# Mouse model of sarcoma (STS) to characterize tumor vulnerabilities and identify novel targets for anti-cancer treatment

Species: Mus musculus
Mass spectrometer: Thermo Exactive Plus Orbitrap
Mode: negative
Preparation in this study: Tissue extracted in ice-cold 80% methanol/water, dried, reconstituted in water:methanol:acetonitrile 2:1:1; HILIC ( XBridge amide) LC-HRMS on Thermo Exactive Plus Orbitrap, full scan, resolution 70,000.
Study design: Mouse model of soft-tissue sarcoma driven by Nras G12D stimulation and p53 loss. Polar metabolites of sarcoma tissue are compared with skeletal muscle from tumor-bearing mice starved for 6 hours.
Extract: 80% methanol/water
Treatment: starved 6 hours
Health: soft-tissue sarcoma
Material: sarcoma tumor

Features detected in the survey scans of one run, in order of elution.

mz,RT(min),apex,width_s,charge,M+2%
224.068,6.84,1.6e4,26,-,-
274.097,6.84,1.1e4,20,-,-
133.050,6.84,9.8e3,14,-,-
185.082,6.84,9.6e3,88,-,-
115.004,6.86,1.9e5,8,-,-
130.083,6.86,1.1e5,12,-,-
114.936,6.86,6.7e4,22,-,-
161.046,6.86,5.8e4,15,-,-
126.905,6.86,4.7e4,44,-,-
123.902,6.86,2.7e4,110,-,-
130.040,6.86,2.4e4,22,-,-
176.984,6.86,2.3e4,97,-,-
164.058,6.86,1.9e4,16,-,-
820.573,6.86,1.7e4,26,-,-
279.233,6.86,1.7e4,38,-,-
125.900,6.86,1.2e4,19,-,-
364.087,6.86,1.1e4,5,-,-
228.009,6.86,1.1e4,7,-,-
604.495,6.86,1.1e4,13,-,-
185.118,6.86,1.0e4,181,-,-
172.098,6.86,8.6e3,24,-,-
200.104,6.86,8.5e3,11,-,-
134.866,6.86,8.2e3,12,-,-
335.080,6.86,7.8e3,7,-,-
226.996,6.89,2.6e5,20,1,34
174.017,6.89,1.4e5,9,-,-
142.999,6.89,1.3e5,14,1,-
208.986,6.89,3.7e4,16,-,-
226.012,6.89,2.8e4,13,-,-
432.181,6.89,1.8e4,8,-,-
157.051,6.89,1.2e4,125,-,-
221.067,6.89,1.1e4,7,-,-
190.036,6.89,7.8e3,8,-,-
128.072,6.91,1.3e5,13,-,-
514.673,6.91,4.0e4,5,2,-
254.015,6.91,3.0e4,13,-,-
187.072,6.91,3.0e4,8,-,-
260.078,6.91,2.8e4,30,-,-
513.665,6.91,2.1e4,7,-,-
216.992,6.91,1.4e4,16,-,-
210.983,6.91,1.3e4,12,-,-
293.114,6.91,1.1e4,26,-,-
451.042,6.91,9.3e3,19,-,-
223.020,6.91,8.6e3,26,-,-
167.983,6.91,7.8e3,21,-,-
129.019,6.93,9.5e4,34,-,-
130.104,6.93,2.7e4,16,-,-
188.056,6.93,2.1e4,22,-,-
325.131,6.93,1.5e4,7,-,-
501.664,6.93,1.2e4,9,-,-
244.130,6.93,1.2e4,21,-,-
788.433,6.93,1.1e4,9,-,-
191.020,6.93,1.0e4,17,-,-
500.657,6.93,9.7e3,7,-,-
147.066,6.95,6.5e4,13,-,-
142.020,6.95,6.3e4,103,-,-
173.009,6.95,5.8e4,33,1,-
201.053,6.95,5.4e4,9,-,-
117.056,6.95,4.0e4,12,-,-
258.057,6.95,2.7e4,13,-,-
149.045,6.95,2.4e4,16,-,-
188.046,6.95,2.4e4,22,-,-
203.051,6.95,2.2e4,9,-,-
135.045,6.95,1.9e4,106,-,-
140.035,6.95,1.8e4,32,-,-
225.098,6.95,1.4e4,9,-,-
339.147,6.95,1.1e4,7,-,-
309.100,6.95,9.5e3,11,-,-
277.119,6.95,8.9e3,9,-,-
314.065,6.98,1.8e5,28,1,32
288.077,6.98,1.1e5,22,1,-
256.059,6.98,8.4e4,11,-,-
272.099,6.98,7.9e4,22,1,-
131.084,6.98,6.5e4,9,-,-
166.080,6.98,5.0e4,11,1,-
225.055,6.98,3.3e4,8,-,-
131.071,6.98,2.6e4,9,-,-
765.918,6.98,2.4e4,11,2,-
812.973,6.98,2.4e4,5,2,-
296.172,6.98,2.0e4,11,-,-
903.468,6.98,1.9e4,8,2,-
143.071,6.98,1.8e4,222,-,-
230.088,6.98,1.7e4,22,-,-
283.079,6.98,1.2e4,20,-,-
588.102,6.98,1.1e4,19,-,-
346.056,6.98,1.0e4,24,-,-
220.083,6.98,8.8e3,8,-,-
219.098,6.98,8.7e3,21,-,-
308.066,6.98,8.1e3,17,-,-
278.088,7.00,1.2e5,30,1,-
757.919,7.00,4.8e4,7,2,-
341.084,7.00,4.6e4,21,1,-
292.544,7.00,2.6e4,17,-,-
246.065,7.00,2.5e4,27,-,-
353.126,7.00,1.4e4,9,-,-
396.168,7.00,1.3e4,7,-,-
154.947,7.00,1.2e4,23,-,-
204.055,7.00,1.1e4,15,-,-
121.030,7.02,6.8e4,34,-,-
146.082,7.02,2.0e4,11,-,-
182.049,7.02,1.7e4,11,-,-
126.056,7.02,1.5e4,40,-,-
797.968,7.02,1.3e4,5,-,-
170.046,7.02,8.3e3,15,-,-
285.094,7.04,1.0e5,11,1,-
743.921,7.04,9.8e4,7,2,-
181.029,7.04,9.4e4,13,-,-
713.910,7.04,5.2e4,7,2,-
773.934,7.04,4.1e4,5,2,-
227.079,7.04,3.6e4,7,-,-
911.465,7.04,2.4e4,5,2,-
307.067,7.04,1.6e4,9,-,-
301.121,7.04,1.6e4,7,-,-
798.975,7.04,1.4e4,8,2,-
194.068,7.04,1.4e4,9,-,-
201.015,7.04,1.4e4,12,-,-
173.057,7.04,1.3e4,12,-,-
163.061,7.04,1.2e4,8,-,-
768.965,7.04,8.8e3,9,-,-
226.083,7.04,8.8e3,7,-,-
353.193,7.04,8.4e3,8,-,-
608.078,7.04,8.3e3,12,-,-
587.100,7.06,3.4e4,17,-,-
114.056,7.06,3.0e4,127,-,-
219.077,7.06,2.9e4,11,-,-
145.098,7.06,2.5e4,24,-,-
161.013,7.06,1.8e4,17,-,-
304.061,7.06,1.8e4,12,-,-
766.922,7.06,1.3e4,9,-,-
241.094,7.06,1.3e4,5,-,-
114.020,7.06,1.1e4,24,-,-
138.056,7.06,1.0e4,11,-,-
213.124,7.06,8.0e3,15,-,-
371.150,7.09,1.1e5,7,1,-
168.034,7.09,7.2e4,11,-,-
166.984,7.09,5.6e4,33,-,-
227.140,7.09,3.6e4,37,-,-
299.007,7.09,3.4e4,21,-,-
410.148,7.09,2.2e4,8,-,-
206.002,7.09,2.0e4,8,-,-
358.136,7.09,1.8e4,8,-,-
357.109,7.09,1.4e4,7,-,-
306.041,7.09,1.4e4,12,-,-
156.067,7.09,1.4e4,37,-,-
251.104,7.09,1.3e4,36,-,-
296.099,7.09,1.3e4,8,-,-
238.990,7.09,1.2e4,20,-,-
159.030,7.09,1.0e4,9,-,-
187.061,7.09,9.9e3,15,-,-
169.087,7.09,9.6e3,202,-,-
178.087,7.09,9.2e3,23,-,-
149.041,7.09,8.4e3,5,-,-
194.982,7.09,8.4e3,16,-,-
125.024,7.09,8.0e3,28,-,-
173.104,7.09,7.8e3,25,-,-
179.056,7.11,1.8e5,10,1,-
328.108,7.11,1.1e5,5,1,-
230.047,7.11,1.0e5,8,1,-
176.093,7.11,8.0e4,8,-,-
187.109,7.11,7.6e4,10,-,-
236.992,7.11,7.4e4,21,-,-
202.987,7.11,6.2e4,22,-,-
306.033,7.11,5.0e4,8,-,-
155.010,7.11,4.3e4,26,-,-
290.056,7.11,3.7e4,8,1,-
347.040,7.11,3.5e4,25,-,-
283.029,7.11,3.2e4,20,-,-
188.036,7.11,2.9e4,7,-,-
319.077,7.11,2.9e4,7,-,-
158.127,7.11,2.0e4,171,-,-
143.035,7.11,2.0e4,9,-,-
195.045,7.11,2.0e4,17,-,-
252.970,7.11,1.9e4,20,-,-
196.054,7.11,1.6e4,20,-,-
264.023,7.11,1.5e4,7,-,-
209.067,7.11,1.3e4,8,-,-
246.021,7.11,1.2e4,7,-,-
139.051,7.11,1.2e4,8,-,-
374.993,7.11,1.2e4,11,-,-
306.076,7.11,1.0e4,24,-,-
189.003,7.11,1.0e4,13,-,-
155.046,7.11,9.3e3,19,-,-
248.045,7.11,9.1e3,5,-,-
100.041,7.11,8.2e3,7,-,-
174.992,7.13,3.3e5,21,1,-
215.033,7.13,1.7e5,15,1,31
159.015,7.13,1.6e5,20,-,-
156.991,7.13,1.3e5,30,1,-
290.088,7.13,9.7e4,14,1,-
125.001,7.13,5.9e4,13,-,-
320.092,7.13,5.8e4,5,-,-
232.975,7.13,5.3e4,17,-,-
286.060,7.13,5.1e4,30,-,-
187.010,7.13,4.5e4,20,-,-
252.066,7.13,4.0e4,11,-,-
221.093,7.13,3.3e4,7,-,-
113.025,7.13,3.2e4,24,-,-
132.982,7.13,2.9e4,19,-,-
241.012,7.13,2.4e4,8,-,-
172.958,7.13,2.3e4,82,-,-
